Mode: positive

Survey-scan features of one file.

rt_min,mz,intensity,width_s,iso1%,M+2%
8.03,112.959,1.6e1,4,-,-
8.05,145.930,1.4e1,4,-,-
8.06,143.968,9.9e0,5,-,-
8.07,102.013,1.4e1,12,-,-
8.08,241.884,1.8e1,5,-,-
8.08,301.260,1.3e1,5,-,-
8.12,143.035,7.1e0,7,-,-
8.13,139.988,2.4e1,5,-,-
8.14,143.960,1.8e1,7,-,-
8.14,182.977,1.5e1,2,-,-
8.14,449.260,6.1e0,7,-,-
8.14,110.518,5.1e0,3,-,-
8.14,160.961,5.1e0,6,-,-
8.16,159.968,1.3e1,8,-,-
8.17,141.958,5.1e1,5,-,-
8.17,139.993,2.2e1,4,-,-
8.17,102.095,9.1e0,7,-,-
8.19,165.986,1.1e1,8,-,-
8.21,158.008,2.6e1,3,-,-
8.21,145.935,1.6e1,6,-,-
8.21,100.010,7.1e0,9,-,-
8.21,112.518,7.1e0,11,-,-
8.22,111.983,2.2e1,3,-,-
8.22,126.959,7.1e0,9,-,-
8.22,110.519,5.1e0,3,-,-
8.23,130.006,1.7e1,6,-,-
8.24,153.019,5.1e0,9,-,-
8.24,100.508,2.3e1,9,-,-
8.25,112.958,1.7e1,9,-,-
8.25,143.960,1.2e1,4,-,-
8.25,148.974,5.1e0,5,-,-
8.27,158.003,3.0e1,11,-,-
8.28,101.072,8.0e0,8,-,-
8.28,124.955,7.4e0,6,-,-
8.30,114.970,1.3e1,10,-,-
8.30,117.936,9.2e0,4,-,-
8.30,131.966,8.5e0,5,-,-
8.30,102.016,1.1e1,8,-,-
8.31,171.995,2.4e1,5,-,-
8.31,193.164,1.3e1,9,-,-
